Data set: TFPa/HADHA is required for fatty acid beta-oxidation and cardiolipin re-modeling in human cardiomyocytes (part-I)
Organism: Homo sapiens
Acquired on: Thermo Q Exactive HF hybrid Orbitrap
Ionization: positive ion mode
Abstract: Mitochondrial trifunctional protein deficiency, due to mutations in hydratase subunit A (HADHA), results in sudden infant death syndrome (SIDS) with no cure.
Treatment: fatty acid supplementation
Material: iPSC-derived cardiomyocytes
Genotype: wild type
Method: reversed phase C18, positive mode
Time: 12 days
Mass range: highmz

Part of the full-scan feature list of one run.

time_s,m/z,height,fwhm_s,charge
392,1665.3454,1.5e5,1,-
392,1663.3528,1.3e5,3,-
392,1565.7387,1.2e5,3,1
392,1576.2267,9.6e4,3,2
392,1994.5724,9.3e4,3,1
392,1551.1555,7.0e4,4,-
392,1331.4523,6.5e4,5,-
392,1273.9938,6.0e4,3,-
392,1208.4332,5.3e4,3,2
392,1664.2185,5.2e4,5,-
392,1676.2406,5.0e4,5,2
392,1284.4938,4.9e4,4,2
392,1253.9324,4.9e4,5,2
392,1552.7324,4.7e4,3,-
392,1238.9156,4.5e4,2,-
392,1572.1278,4.5e4,2,1
392,1200.4470,4.1e4,4,2
392,1603.2464,3.8e4,2,-
392,1613.7516,3.6e4,2,-
392,1674.2249,3.2e4,2,-
392,1343.9569,3.2e4,2,-
392,1584.7049,3.1e4,2,-
392,1981.0614,3.0e4,2,-
393,1617.7904,2.3e5,3,2
393,1299.9659,1.1e5,4,2
393,1329.9481,7.4e4,5,1
393,1276.4961,6.6e4,3,-
393,1277.4609,6.1e4,3,2
393,1660.7789,4.6e4,3,2
393,1690.2383,4.5e4,5,-
393,1297.4622,4.4e4,4,2
393,1553.2364,4.0e4,3,-
393,1784.2116,3.8e4,5,-
393,1630.2217,3.7e4,5,-
393,1517.2370,2.5e5,3,1
393,1655.2424,2.1e5,4,1
393,1615.2594,2.0e5,4,1
393,1624.8524,2.0e5,3,2
393,1561.2007,1.7e5,4,1
393,1379.8768,1.5e5,5,1
393,1781.3795,1.0e5,3,1
393,1234.4634,1.0e5,4,2
393,1634.7538,1.0e5,4,2
393,1627.7825,9.6e4,3,1
393,1528.1739,9.4e4,3,1
393,1610.7368,9.3e4,4,1
393,1615.7873,9.3e4,4,1
393,1994.0560,8.3e4,4,1
393,1694.2849,8.2e4,3,2
393,1609.2295,8.1e4,3,1
393,1357.8978,8.1e4,4,1
393,1599.7431,7.7e4,4,1
393,1621.7265,7.6e4,4,-
393,1699.2880,7.1e4,2,-
393,1276.9818,6.8e4,3,-
393,1972.0711,6.7e4,2,-
393,1716.2335,6.6e4,3,1
393,1227.4100,6.5e4,3,2
393,1644.7569,6.3e4,4,2
393,1580.7805,6.3e4,2,2
393,1990.1322,6.2e4,2,-
393,1677.3213,6.1e4,2,2
393,1563.7196,6.1e4,4,2
393,1706.8055,6.0e4,3,1
393,1646.7566,5.7e4,5,2
393,1660.7608,5.7e4,3,1
393,1701.2723,5.7e4,2,-
393,1589.7374,5.4e4,4,1
393,1313.4739,4.9e4,4,2
393,1292.4677,4.8e4,4,1
393,1225.9764,4.8e4,2,2
393,1239.9984,4.7e4,2,-
393,1263.9405,4.5e4,3,1
393,1256.9712,4.4e4,3,-
393,1767.2495,4.3e4,4,-
393,1719.2553,4.3e4,4,-
393,1511.1612,4.1e4,4,1
393,1734.3183,3.9e4,3,-
393,1982.5519,3.8e4,3,2
393,1327.4354,3.8e4,5,-
393,1261.4222,3.8e4,5,-
393,1702.2524,3.6e4,3,-
393,1537.1788,3.4e4,5,-
393,1739.2376,3.3e4,3,-
393,1245.9669,2.2e5,5,1
393,1681.2946,2.0e5,4,1
393,1301.4710,2.0e5,5,1
393,1641.3047,2.0e5,3,1
393,1706.3111,1.8e5,4,1
393,1666.3266,1.7e5,4,-
393,1569.2669,1.7e5,4,1
393,1622.8410,1.6e5,3,-
393,1664.8228,1.5e5,3,1
393,1604.7791,1.5e5,4,2
393,1651.8099,1.4e5,3,2
393,1639.7890,1.4e5,3,1
393,1275.4466,1.2e5,5,-
393,1218.5078,1.1e5,3,2
393,1635.3427,1.0e5,2,-
393,1289.4669,9.7e4,5,1
393,1286.9555,9.7e4,4,-
393,1585.2702,9.2e4,3,1
393,1630.7986,9.1e4,4,1
393,1247.4782,9.0e4,4,1
393,1681.7783,9.0e4,4,2
393,1604.3467,8.3e4,2,-
393,1302.9785,7.9e4,4,-
393,1632.2959,7.5e4,3,-
393,1654.2955,7.5e4,4,-
393,1668.2817,7.1e4,4,1
393,1267.9721,7.0e4,4,2
393,1582.2837,6.9e4,3,1
393,1239.4966,6.7e4,4,-
393,1695.7932,6.4e4,3,-
393,1668.7693,6.4e4,3,2
393,1711.2651,6.3e4,3,-
393,1255.4704,6.3e4,4,2
393,1724.2626,5.9e4,3,1
393,1582.7895,5.8e4,4,2
393,1751.2287,5.8e4,4,1
393,1691.3165,5.4e4,4,-
393,1586.7391,5.1e4,4,-
393,1637.2255,5.1e4,5,1
393,1656.7801,5.1e4,2,-
393,1633.7484,4.8e4,4,-
393,1573.2553,4.3e4,3,-
393,1328.9430,4.2e4,5,2
393,1672.7648,3.4e4,4,-
393,1266.4422,2.9e4,5,-
394,1275.9477,8.9e4,4,1
394,1695.2840,8.1e4,4,1
394,1330.4494,7.8e4,5,-
394,1232.4500,6.3e4,5,2
394,1631.2302,6.1e4,4,-
394,1612.8436,6.1e4,3,-
394,1774.2199,5.8e4,5,1
394,1626.7645,5.8e4,4,-
394,1262.9873,5.3e4,2,2
394,1221.4545,4.9e4,3,2
394,1749.1988,4.4e4,5,-
394,1279.9599,4.3e4,4,-
394,1318.9414,4.2e4,5,-
394,1287.9612,1.7e5,5,2
394,1663.2287,4.8e4,4,-
394,1740.2398,3.5e4,4,1
395,1215.9915,2.5e5,3,2
395,1246.4677,1.9e5,5,-
395,1217.4959,1.7e5,3,-
395,1680.2948,1.4e5,5,-
395,1288.9640,1.3e5,5,1
395,1623.8346,1.1e5,3,-
395,1683.2952,1.1e5,4,1
395,1614.2379,7.8e4,5,-
395,1660.2736,7.5e4,4,-
395,1577.3386,6.3e4,3,-
395,1233.9548,5.4e4,3,-
395,1609.8165,5.1e4,4,-
395,1673.2682,4.8e4,4,-
395,1261.9248,4.7e4,5,2
395,1756.2036,4.4e4,2,-
395,1742.2470,4.4e4,3,-
395,1305.9305,3.5e4,4,-
395,1758.2266,3.2e4,2,1
395,1264.4521,3.2e4,4,-
395,1688.2535,2.8e4,2,-
395,1244.9673,1.3e5,3,2
395,1203.4853,5.6e4,3,2
395,1291.4057,3.1e4,3,-
395,1285.4345,3.0e4,2,-
395,1267.4462,2.5e4,2,-
395,1287.4600,1.3e5,4,-
395,1480.2084,1.1e5,2,1
395,1224.4528,4.1e4,3,-
395,1266.9513,4.1e4,2,-
395,1273.9469,4.1e4,2,2
395,1253.4291,3.9e4,2,-
395,1715.2293,3.6e4,5,-
395,1269.8997,3.2e4,1,-
395,1788.2064,3.1e4,2,-
395,1454.1921,9.8e4,2,1
395,1748.1971,4.6e4,5,-
395,1315.9309,4.2e4,3,2
395,1345.9167,3.7e4,3,2
395,1779.1968,3.0e4,1,-
395,1783.2114,2.9e4,2,-
396,1613.2279,6.3e4,2,-
396,1359.4307,3.8e4,1,2
396,1749.2216,3.8e4,1,1
396,1303.4271,3.5e4,2,2
396,1277.4657,3.2e4,1,-
396,1290.9009,2.7e4,1,-
396,1769.2251,2.6e4,1,-
396,1334.4099,2.5e4,3,-
396,1257.8989,2.5e4,1,-
406,1236.0395,2.6e4,2,1
407,1388.8897,3.2e4,4,-
408,1314.0774,4.8e4,3,-
408,1312.0707,1.0e5,3,1
409,1365.8945,4.5e4,5,1
409,1387.8859,4.3e4,4,-
409,1238.0516,8.7e4,2,1
409,1288.0655,5.1e4,3,1
409,1211.0875,4.5e4,2,-
410,1479.7880,5.6e4,4,-
410,1419.8288,1.4e5,4,1
410,1261.1074,7.3e4,2,1
410,1480.7895,3.7e4,4,1
410,1537.7468,3.2e4,4,-
410,1212.0957,3.1e4,3,1
410,1383.8526,2.7e4,4,1
410,1321.8782,2.6e4,4,1
410,1477.7884,5.6e4,4,1
411,1265.0676,5.1e4,6,1
411,1237.1060,9.0e4,3,1
411,1210.1433,2.5e4,3,-
422,1216.7492,2.8e4,4,1
425,1248.3637,3.3e4,3,1
425,1220.3513,1.4e5,3,1
441,1282.9749,3.3e4,5,-
442,1451.8970,3.4e4,4,-
442,1399.9704,3.1e4,3,-
442,1281.9761,2.9e4,6,-
442,1508.8611,2.8e4,3,1
442,1201.0844,4.7e4,3,1
442,1474.9095,3.0e4,4,-
442,1389.9432,1.0e5,4,1
442,1392.9455,9.0e4,3,-
442,1359.0026,7.6e4,4,1
442,1342.0163,6.6e4,3,1
442,1394.9459,4.4e4,3,1
442,1447.8937,4.0e4,3,1
442,1417.9620,3.9e4,4,1
442,1357.9996,3.7e4,4,-
442,1302.0440,3.4e4,4,-
442,1216.2787,3.3e4,2,1
442,1507.8572,3.3e4,4,-
442,1400.9765,3.1e4,3,-
442,1345.0231,2.8e4,3,1
442,1352.0485,2.7e4,3,1
442,1443.8818,2.6e4,3,1
443,1331.9850,2.2e5,3,1
443,1284.0536,9.5e4,3,1
443,1449.9005,4.8e4,4,-
443,1325.9621,4.7e4,3,1
443,1232.0350,3.6e4,3,1
443,1211.1160,3.5e4,2,1
443,1268.0039,3.2e4,3,1
443,1337.9983,2.5e4,3,1
443,1391.9433,1.2e5,4,-
443,1393.9440,7.6e4,3,-
443,1344.0186,4.4e4,3,-
443,1301.0440,4.1e4,4,-
443,1286.0636,3.5e4,3,-
443,1450.9035,3.3e4,4,-
443,1401.9807,2.6e4,4,-
443,1328.9697,2.6e4,3,-
443,1452.8938,2.5e4,4,-
444,1850.0880,3.1e4,3,1
444,1385.9274,3.0e4,3,-
444,1416.9587,4.5e4,4,-
444,1475.9215,2.8e4,4,1
444,1849.0861,2.9e4,3,-
444,1245.0912,4.5e4,3,1
447,1267.1530,8.2e4,5,-
447,1293.1657,7.2e4,2,-
448,1294.1705,6.9e4,3,1
449,1268.1582,7.0e4,5,1
450,1241.1383,2.7e4,4,1
451,1266.2064,5.0e4,3,1
452,1294.3691,1.3e5,3,1
452,1322.3821,2.7e4,4,1
478,1396.3989,3.6e4,1,1
478,1369.3866,1.6e5,4,1
478,1368.3863,1.3e5,3,-
478,1230.1193,5.0e4,3,1
478,1563.9158,4.6e4,3,1
478,1566.9192,2.7e4,1,1
478,1311.0101,2.5e4,2,-
479,1476.0219,4.2e4,2,-
479,1531.9803,3.6e4,1,-
479,1419.0684,2.5e4,5,-
479,1449.0053,1.9e5,6,1
479,1357.1032,1.9e5,5,-
479,1447.0072,1.9e5,6,-
479,1415.0614,1.5e5,6,-
479,1441.9870,9.7e4,5,1
479,1258.1636,9.1e4,4,-
479,1385.0251,9.0e4,5,-
479,1456.0348,6.1e4,6,-
479,1507.9622,6.1e4,3,-
479,1718.4672,5.7e4,2,-
479,1368.0517,4.6e4,5,-
479,1273.4079,4.5e4,2,-
479,1472.0125,3.8e4,4,-
479,1497.9436,3.7e4,1,-
479,1720.4731,3.7e4,3,-
479,1509.9679,3.5e4,2,-
479,1477.0247,3.1e4,2,-
479,1483.9610,3.0e4,2,-
479,1513.9914,3.0e4,2,-
479,1524.0210,3.0e4,2,-
479,1387.0203,2.8e4,2,-
479,1423.9913,2.7e4,4,1
479,1365.0233,2.5e4,2,-
480,1288.1009,1.8e5,5,-
480,1359.1099,6.9e4,5,-
480,1473.0200,6.9e4,3,-
480,1346.0539,5.7e4,4,-
480,1503.9573,5.3e4,6,1
480,1460.0425,5.3e4,2,1
480,1245.1001,4.4e4,7,-
480,1444.9874,3.8e4,1,-
480,1483.0540,3.4e4,2,-
480,1501.9420,3.2e4,6,-
480,1362.0204,8.3e4,3,-
480,1290.1047,7.7e4,5,-
480,1406.0089,3.8e4,2,-
480,1341.0400,3.5e4,3,-
480,1467.0706,3.3e4,2,-
480,1403.0013,2.8e4,2,-
480,1257.1600,1.9e5,4,-
480,1382.0252,1.3e5,5,1
480,1408.1039,1.2e5,5,1
480,1719.4694,8.1e4,3,-
480,1386.0265,5.9e4,4,-
480,1308.0904,4.5e4,1,1
480,1285.6828,3.7e4,4,-
480,1498.9465,3.3e4,2,1
480,1325.0736,1.8e5,4,-
480,1234.3595,1.2e5,3,-
480,1439.9874,6.8e4,4,-
480,1395.0608,5.8e4,4,-
480,1443.9866,5.0e4,1,-
480,1436.0399,4.8e4,4,-
480,1311.0945,4.4e4,2,-
480,1453.0110,4.1e4,3,-
481,1289.1041,1.5e5,5,-
481,1402.0877,9.0e4,4,-
481,1414.0552,7.5e4,6,-
481,1303.0576,6.4e4,3,1
481,1295.1054,5.8e4,2,1
481,1363.0196,5.5e4,2,-
481,1356.0798,5.0e4,3,-
481,1274.9607,4.5e4,4,-
481,1418.0681,4.1e4,6,-
481,1366.0458,3.8e4,3,1
481,1418.9773,3.7e4,4,1
481,1256.1561,2.1e5,4,-
481,1327.0657,8.2e4,4,1
481,1361.0188,6.5e4,4,-
481,1339.0341,5.1e4,2,-
481,1369.0508,4.2e4,3,-
481,1299.1458,4.0e4,4,-
481,1345.0465,3.4e4,1,-
481,1272.9040,1.2e5,4,1
481,1435.0363,5.6e4,2,-
481,1352.0803,4.7e4,3,1
481,1371.0468,4.4e4,1,1
481,1347.0580,4.2e4,3,1
481,1387.0306,3.6e4,2,-
481,1342.0393,3.2e4,4,-
481,1259.1674,3.2e4,2,-
481,1427.0086,3.1e4,4,1
481,1413.0410,3.0e4,2,-
481,1360.1111,2.7e4,3,-
481,1298.1412,4.8e4,3,-
481,1466.0608,4.7e4,2,-
482,1273.2709,1.4e5,5,-
482,1452.0056,7.6e4,1,-
482,1403.0898,6.5e4,4,-
482,1398.0755,2.3e5,5,1
482,1324.0685,2.2e5,4,-
482,1446.0030,2.2e5,6,-
482,1393.0618,1.8e5,5,1
482,1326.0688,1.6e5,4,-
482,1358.1085,1.5e5,5,-
482,1416.0662,1.2e5,3,1
482,1235.3640,1.1e5,3,1
482,1505.9608,8.2e4,6,-
482,1507.9602,6.6e4,1,1
482,1420.9761,5.7e4,2,1
482,1294.1055,5.6e4,4,-
482,1318.1187,5.4e4,2,1
482,1364.0228,4.9e4,1,-
482,1291.1065,4.4e4,3,-
482,1517.9958,4.3e4,1,-
482,1500.9474,4.2e4,2,-
482,1404.0098,4.0e4,5,1
482,1530.9760,3.8e4,7,-
482,1351.0849,3.8e4,1,-
482,1425.0927,3.0e4,5,-
482,1343.0405,2.8e4,4,-
482,1474.0230,7.4e4,6,1
482,1457.0384,5.3e4,5,1
482,1440.9902,4.2e4,2,-
482,1467.0673,3.9e4,2,1
482,1430.0165,3.4e4,3,-
482,1526.0162,2.7e4,1,-
483,1459.0371,3.9e4,2,-
483,1532.9800,3.5e4,2,-
